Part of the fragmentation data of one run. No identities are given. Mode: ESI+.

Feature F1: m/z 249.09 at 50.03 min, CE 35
	173.02, Intensität 1000
	114.99, Intensität 324
	117.06, Intensität 118
	175.06, Intensität 64
	230.98, Intensität 57
	100.98, Intensität 54
	174.13, Intensität 32

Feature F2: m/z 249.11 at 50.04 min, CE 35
	172.97, Intensität 1000
	114.99, Intensität 308
	117.01, Intensität 109
	100.92, Intensität 47
	230.98, Intensität 45
	174.98, Intensität 38
	174.25, Intensität 34

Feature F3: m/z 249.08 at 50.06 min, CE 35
	173.02, Intensität 1000
	115.09, Intensität 276
	117.03, Intensität 131
	230.90, Intensität 68
	175.14, Intensität 63
	101.04, Intensität 57
	174.23, Intensität 37
	114.46, Intensität 31

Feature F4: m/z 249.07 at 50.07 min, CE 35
	173.00, Intensität 1000
	114.99, Intensität 316
	117.03, Intensität 150
	100.95, Intensität 73
	174.99, Intensität 67
	173.99, Intensität 46
	231.14, Intensität 40

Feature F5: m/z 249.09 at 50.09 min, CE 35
	173.06, Intensität 1000
	114.91, Intensität 313
	117.11, Intensität 118
	101.07, Intensität 72
	175.10, Intensität 67
	230.97, Intensität 37
	174.15, Intensität 33

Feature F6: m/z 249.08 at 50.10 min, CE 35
	172.99, Intensität 1000
	115.02, Intensität 295
	117.10, Intensität 120
	100.99, Intensität 75
	231.04, Intensität 55
	174.13, Intensität 54
	175.09, Intensität 50

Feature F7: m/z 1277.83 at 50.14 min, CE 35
	1234.66, Intensität 1000
	1165.02, Intensität 217
	916.84, Intensität 135
	609.42, Intensität 70
	1096.60, Intensität 63

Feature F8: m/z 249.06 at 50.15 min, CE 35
	172.99, Intensität 1000
	114.93, Intensität 285
	117.05, Intensität 112
	174.88, Intensität 81
	230.95, Intensität 53
	101.00, Intensität 50

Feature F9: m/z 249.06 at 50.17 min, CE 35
	173.02, Intensität 1000
	115.01, Intensität 321
	117.08, Intensität 144
	175.00, Intensität 69
	101.00, Intensität 62
	231.12, Intensität 54
	174.04, Intensität 44

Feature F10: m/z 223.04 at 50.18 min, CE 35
	207.02, Intensität 1000
	208.03, Intensität 208
	209.02, Intensität 91

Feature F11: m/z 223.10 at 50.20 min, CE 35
	207.02, Intensität 1000
	208.03, Intensität 204
	209.02, Intensität 93

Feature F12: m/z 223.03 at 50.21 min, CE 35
	207.01, Intensität 1000
	208.02, Intensität 203
	209.02, Intensität 91

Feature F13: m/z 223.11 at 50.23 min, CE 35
	207.05, Intensität 1000
	208.07, Intensität 201
	209.04, Intensität 90

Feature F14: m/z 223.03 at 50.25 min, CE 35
	207.05, Intensität 1000
	208.02, Intensität 196
	209.01, Intensität 92

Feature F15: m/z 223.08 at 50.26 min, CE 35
	207.01, Intensität 1000
	208.01, Intensität 194
	209.02, Intensität 85

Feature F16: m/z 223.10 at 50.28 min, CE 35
	207.05, Intensität 1000
	208.05, Intensität 193
	209.01, Intensität 83

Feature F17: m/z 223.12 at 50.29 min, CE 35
	207.06, Intensität 1000
	208.06, Intensität 219
	209.09, Intensität 87

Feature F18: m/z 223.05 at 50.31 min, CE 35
	207.06, Intensität 1000
	208.01, Intensität 217
	208.99, Intensität 94

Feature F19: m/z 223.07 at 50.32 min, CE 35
	207.04, Intensität 1000
	208.01, Intensität 200
	208.97, Intensität 94

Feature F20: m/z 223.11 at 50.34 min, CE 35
	207.04, Intensität 1000
	208.04, Intensität 205
	208.97, Intensität 85

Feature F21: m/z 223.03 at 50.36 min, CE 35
	207.02, Intensität 1000
	208.04, Intensität 191
	208.99, Intensität 97

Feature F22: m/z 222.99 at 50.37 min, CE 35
	207.04, Intensität 1000
	208.02, Intensität 215
	209.00, Intensität 93

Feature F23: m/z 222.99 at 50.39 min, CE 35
	207.05, Intensität 1000
	208.05, Intensität 199
	209.03, Intensität 94

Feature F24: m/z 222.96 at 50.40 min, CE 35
	207.02, Intensität 1000
	208.05, Intensität 210
	209.01, Intensität 91

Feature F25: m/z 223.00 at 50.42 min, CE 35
	207.07, Intensität 1000
	208.12, Intensität 201
	209.04, Intensität 87

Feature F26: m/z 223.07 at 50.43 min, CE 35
	207.02, Intensität 1000
	208.00, Intensität 204
	209.03, Intensität 100

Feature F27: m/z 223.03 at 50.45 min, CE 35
	207.02, Intensität 1000
	208.02, Intensität 210
	209.00, Intensität 90

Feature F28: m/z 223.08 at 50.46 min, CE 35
	207.03, Intensität 1000
	208.05, Intensität 194
	208.98, Intensität 92

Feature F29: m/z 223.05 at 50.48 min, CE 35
	207.03, Intensität 1000
	208.02, Intensität 204
	208.97, Intensität 95

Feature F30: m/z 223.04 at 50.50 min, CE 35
	207.08, Intensität 1000
	208.10, Intensität 206
	209.07, Intensität 88

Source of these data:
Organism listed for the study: Lotus japonicus
Mass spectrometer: LTQ-FT (Thermo Fisher Scientific)
This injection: ecotype: MG-20; tissue: flower; organism: Lotus japonicus
Title: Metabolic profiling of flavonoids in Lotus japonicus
